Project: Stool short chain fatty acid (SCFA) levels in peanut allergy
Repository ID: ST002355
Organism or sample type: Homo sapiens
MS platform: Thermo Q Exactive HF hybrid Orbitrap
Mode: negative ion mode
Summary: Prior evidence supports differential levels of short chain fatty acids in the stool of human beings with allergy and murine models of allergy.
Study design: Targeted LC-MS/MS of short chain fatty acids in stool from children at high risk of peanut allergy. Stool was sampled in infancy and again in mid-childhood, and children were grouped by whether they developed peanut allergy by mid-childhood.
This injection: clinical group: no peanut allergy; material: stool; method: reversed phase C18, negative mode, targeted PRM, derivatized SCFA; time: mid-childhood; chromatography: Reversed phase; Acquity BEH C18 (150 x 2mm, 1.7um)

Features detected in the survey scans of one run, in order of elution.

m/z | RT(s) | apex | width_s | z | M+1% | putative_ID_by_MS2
335.8916 | 249 | 4.6e4 | 69 | - | - |
353.8966 | 249 | 1.5e5 | 101 | - | - |
265.8903 | 250 | 3.7e4 | 50 | - | - |
345.9023 | 250 | 3.2e4 | 96 | - | - |
365.8899 | 250 | 3.2e4 | 10 | - | - |
180.9231 | 250 | 9.5e4 | 4 | - | - |
427.8592 | 250 | 4.0e4 | 37 | - | - |
371.9016 | 251 | 2.8e5 | 170 | - | - |
164.9469 | 251 | 1.4e5 | 168 | - | - |
205.8395 | 251 | 1.4e5 | 29 | - | - |
215.0098 | 251 | 6.0e4 | 1 | - | - |
375.8786 | 251 | 3.5e4 | 99 | - | - |
443.8662 | 251 | 2.9e4 | 174 | - | - |
266.9243 | 254 | 4.9e4 | 101 | - | - |
215.0098 | 260 | 4.3e4 | 2 | - | - |
224.9993 | 265 | 4.7e4 | 96 | - | - |
421.8844 | 266 | 6.0e4 | 100 | - | - |
215.0098 | 266 | 5.9e4 | 2 | - | - |
180.9231 | 266 | 1.8e5 | 19 | - | - |
226.9180 | 267 | 4.3e4 | 129 | - | - |
154.9954 | 268 | 4.3e4 | 94 | - | - |
166.9073 | 268 | 3.0e4 | 85 | - | - |
205.9357 | 270 | 8.6e4 | 52 | - | - |
233.9469 | 270 | 4.8e4 | 70 | - | - |
218.9823 | 270 | 4.7e4 | 94 | - | - |
171.0269 | 271 | 3.4e4 | 100 | - | - |
433.8717 | 271 | 5.1e4 | 93 | - | - |
215.0098 | 273 | 7.0e4 | 1 | - | - |
349.9381 | 273 | 6.6e4 | 99 | - | - |
180.9231 | 273 | 2.0e5 | 70 | - | - |
182.9212 | 273 | 8.4e4 | 81 | - | - |
184.9183 | 273 | 2.9e4 | 87 | - | - |
157.0111 | 277 | 1.5e5 | 142 | - | - |
215.0098 | 277 | 3.8e4 | 1 | - | - |
215.0098 | 279 | 4.2e4 | 2 | - | - |
361.8729 | 280 | 3.5e4 | 91 | - | - |
215.0098 | 285 | 6.2e4 | 1 | - | - |
210.0519 | 285 | 4.5e4 | 4 | - | - |
229.9878 | 286 | 3.0e4 | 4 | - | - |
197.9629 | 291 | 7.3e4 | 98 | - | - |
215.0097 | 295 | 7.4e4 | 1 | - | - |
165.0187 | 295 | 3.7e4 | 4 | - | - |
337.1160 | 296 | 1.0e5 | 3 | 1 | 16 |
178.9485 | 298 | 6.6e4 | 60 | - | - |
179.9358 | 298 | 5.7e4 | 75 | - | - |
215.0097 | 300 | 4.4e4 | 1 | - | - |
360.1056 | 303 | 4.5e4 | 5 | 1 | 19 |
215.0097 | 305 | 4.1e4 | 1 | - | - |
166.9261 | 307 | 2.9e4 | 29 | - | - |
226.9974 | 308 | 5.2e4 | 27 | - | - |
263.0790 | 310 | 1.8e6 | 4 | 1 | 12 |
331.0666 | 310 | 1.8e5 | 3 | 1 | 14 |
326.0748 | 310 | 9.3e4 | 4 | 1 | 14 |
299.0557 | 310 | 3.8e4 | 4 | 1 | 13 |
215.0097 | 310 | 3.7e4 | 2 | - | - |
166.9261 | 310 | 3.1e4 | 11 | - | - |
399.0542 | 311 | 5.0e4 | 4 | 1 | 14 |
408.0018 | 311 | 3.9e4 | 3 | - | - |
393.0374 | 311 | 3.5e4 | 3 | - | - |
294.1102 | 317 | 4.6e4 | 3 | 1 | 18 |
215.0097 | 320 | 3.2e4 | 1 | - | - |
215.0097 | 326 | 2.9e4 | 3 | - | - |
205.9357 | 328 | 6.3e4 | 7 | - | - |
224.0677 | 328 | 2.2e5 | 3 | 1 | 10 |
173.0814 | 329 | 5.7e4 | 1 | - | - |
173.0814 | 331 | 1.2e5 | 3 | 1 | 7 |
226.9974 | 331 | 5.5e4 | 27 | - | - |
215.0097 | 331 | 5.0e4 | 1 | - | - |
180.0410 | 331 | 2.5e6 | 9 | - | - |
243.0373 | 331 | 1.3e5 | 10 | 1 | 9 |
248.0291 | 332 | 6.0e4 | 8 | - | - |
181.0442 | 332 | 2.1e5 | 9 | 1 | 4 |
276.9324 | 332 | 3.2e4 | 10 | - | - |
294.0349 | 333 | 3.3e4 | 9 | - | - |
166.9261 | 333 | 3.2e4 | 15 | - | - |
216.0180 | 333 | 7.7e4 | 9 | - | - |
238.0834 | 334 | 3.4e4 | 4 | - | - |
320.0505 | 335 | 7.1e4 | 4 | - | - |
252.0629 | 335 | 4.1e5 | 4 | 1 | 11 | C10H10N3O5-
215.0097 | 336 | 4.1e4 | 2 | - | - |
234.9119 | 337 | 3.4e4 | 237 | - | - |
166.9261 | 337 | 3.1e4 | 8 | - | - |
164.9281 | 338 | 4.1e4 | 17 | - | - |
197.1251 | 340 | 1.0e5 | 2 | - | - |
226.9973 | 340 | 5.4e4 | 11 | - | - |
254.9173 | 340 | 3.5e4 | 147 | - | - |
178.8149 | 340 | 3.3e4 | 91 | - | - |
232.9149 | 341 | 8.9e4 | 237 | - | - |
205.9357 | 341 | 6.5e4 | 18 | - | - |
197.1230 | 342 | 1.1e5 | 2 | - | - |
259.9341 | 342 | 5.5e4 | 246 | - | - |
333.9673 | 342 | 3.0e4 | 5 | - | - |
293.9672 | 343 | 8.0e4 | 7 | - | - |
312.0728 | 343 | 4.8e4 | 6 | - | - |
401.1717 | 343 | 3.9e4 | 2 | - | - |
277.0025 | 343 | 3.1e4 | 8 | - | - |
170.9437 | 343 | 8.4e4 | 99 | - | - |
295.9647 | 343 | 5.1e4 | 8 | - | - |
321.9413 | 343 | 4.6e4 | 8 | - | - |
249.9641 | 343 | 3.9e4 | 97 | - | - |
448.0716 | 343 | 3.5e4 | 5 | - | - |
174.9146 | 343 | 2.9e4 | 12 | - | - |
431.1367 | 343 | 1.2e5 | 5 | 1 | 23 |
153.0520 | 343 | 1.1e5 | 3 | - | - |
199.0759 | 343 | 5.5e4 | 2 | - | - |
477.9742 | 343 | 4.7e4 | 6 | - | - |
396.1632 | 343 | 4.7e4 | 5 | - | - |
323.9383 | 343 | 3.8e4 | 6 | - | - |
194.1037 | 344 | 9.1e4 | 3 | 1 | 16 |
331.9702 | 344 | 6.6e4 | 8 | - | - |
151.0505 | 344 | 5.1e4 | 5 | - | - |
431.1272 | 344 | 3.9e4 | 5 | - | - |
279.0005 | 344 | 3.8e4 | 5 | - | - |
296.9725 | 344 | 3.6e4 | 7 | - | - |
215.0096 | 344 | 3.2e4 | 4 | - | - |
311.0694 | 344 | 3.3e5 | 8 | - | - |
265.0638 | 344 | 2.7e5 | 5 | 1 | 13 |
395.1598 | 344 | 2.4e5 | 5 | - | - |
240.0627 | 344 | 1.4e5 | 6 | - | - |
281.1088 | 344 | 4.7e4 | 6 | - | - |
297.0012 | 344 | 4.3e4 | 4 | - | - |
197.0755 | 345 | 5.9e7 | 6 | 1 | 9 |
198.0728 | 345 | 6.4e5 | 6 | 1 | 9 |
196.0695 | 345 | 6.2e5 | 6 | - | - |
409.9866 | 345 | 3.1e5 | 6 | 1 | 11 |
341.9989 | 345 | 2.5e5 | 6 | 1 | 10 |
178.0252 | 345 | 1.1e5 | 4 | - | - |
406.9677 | 345 | 9.8e4 | 6 | - | - |
153.0521 | 345 | 9.8e4 | 3 | - | - |
231.0373 | 345 | 9.7e4 | 6 | - | - |
295.0438 | 345 | 4.6e4 | 5 | - | - |
233.0527 | 345 | 3.5e6 | 6 | 1 | 9 |
260.0720 | 345 | 8.5e5 | 8 | 1 | 10 |
243.0816 | 345 | 6.0e5 | 6 | 1 | 11 |
232.0309 | 345 | 3.4e5 | 6 | 1 | 10 |
152.0458 | 345 | 9.2e4 | 5 | - | - |
154.0694 | 345 | 7.1e4 | 5 | - | - |
285.0925 | 345 | 6.0e4 | 5 | - | - |
299.0015 | 345 | 5.6e4 | 5 | - | - |
234.0497 | 345 | 5.5e4 | 3 | - | - |
294.9747 | 345 | 5.1e4 | 6 | - | - |
176.9598 | 345 | 4.5e4 | 236 | - | - |
240.9289 | 345 | 4.4e4 | 67 | - | - |
257.0531 | 345 | 2.6e5 | 7 | - | - |
428.1178 | 345 | 6.4e4 | 5 | - | - |
200.0829 | 345 | 5.0e4 | 5 | - | - |
433.1337 | 345 | 3.8e4 | 5 | - | - |
153.0631 | 345 | 3.3e4 | 5 | - | - |
194.0570 | 345 | 1.8e7 | 6 | 1 | 9 |
195.0541 | 345 | 1.7e5 | 6 | 1 | 12 |
392.1412 | 345 | 1.4e5 | 4 | 1 | 20 |
287.1081 | 345 | 9.0e4 | 6 | - | - |
262.0448 | 345 | 7.6e4 | 5 | - | - |
182.9211 | 345 | 3.2e4 | 4 | - | - |
230.0338 | 346 | 9.3e5 | 6 | - | - |
338.9799 | 346 | 7.0e4 | 6 | - | - |
284.0892 | 346 | 5.8e4 | 4 | - | - |
206.0567 | 346 | 3.9e4 | 3 | - | - |
389.1224 | 346 | 3.6e4 | 4 | - | - |
330.0949 | 346 | 1.3e5 | 3 | 1 | 12 |
308.0505 | 347 | 1.2e5 | 6 | - | - |
194.0093 | 347 | 1.1e5 | 2 | - | - |
305.0645 | 347 | 4.5e4 | 6 | - | - |
197.1234 | 349 | 7.4e4 | 2 | - | - |
172.9408 | 350 | 3.1e4 | 168 | - | - |
401.1715 | 350 | 9.2e4 | 3 | 1 | 20 |
447.1772 | 350 | 3.6e4 | 2 | 1 | 26 |
198.9360 | 353 | 1.9e5 | 67 | - | - |
252.0992 | 353 | 7.0e5 | 3 | 1 | 12 |
315.0953 | 353 | 1.2e5 | 4 | 1 | 13 |
170.9437 | 353 | 7.6e4 | 66 | - | - |
288.0762 | 353 | 6.6e4 | 4 | 1 | 15 |
320.0868 | 354 | 3.7e4 | 3 | - | - |
180.9231 | 356 | 1.3e5 | 61 | - | - |
197.9020 | 356 | 4.9e4 | 32 | - | - |
182.9211 | 356 | 5.0e4 | 42 | - | - |
226.9974 | 359 | 5.4e4 | 62 | - | - |
205.9356 | 361 | 6.3e4 | 19 | - | - |
164.9280 | 361 | 5.5e4 | 3 | - | - |
215.8683 | 364 | 3.8e4 | 62 | - | - |
233.9538 | 364 | 2.5e5 | 3 | 1 | 6 |
266.0787 | 366 | 3.0e4 | 3 | - | - |
353.1472 | 368 | 8.9e4 | 3 | 1 | 17 |
321.1144 | 372 | 4.0e4 | 3 | - | - |
419.0132 | 372 | 3.0e4 | 3 | 1 | 20 |
191.9459 | 373 | 9.5e4 | 174 | - | - |
179.9358 | 373 | 4.4e4 | 39 | - | - |
257.0683 | 374 | 2.6e5 | 3 | 1 | 13 |
205.9356 | 376 | 5.7e4 | 12 | - | - |
164.9280 | 376 | 5.2e4 | 12 | - | - |
205.9356 | 379 | 5.0e4 | 3 | - | - |
197.9629 | 381 | 7.1e4 | 112 | - | - |
194.9239 | 381 | 4.1e4 | 6 | - | - |
197.9021 | 386 | 5.0e4 | 106 | - | - |
166.9261 | 386 | 3.9e4 | 65 | - | - |
264.0630 | 389 | 1.4e5 | 3 | 1 | 11 |
205.9356 | 389 | 5.6e4 | 12 | - | - |
181.9760 | 389 | 4.4e4 | 25 | - | - |
179.0345 | 393 | 4.1e4 | 3 | - | - |
215.0097 | 397 | 3.5e4 | 1 | - | - |
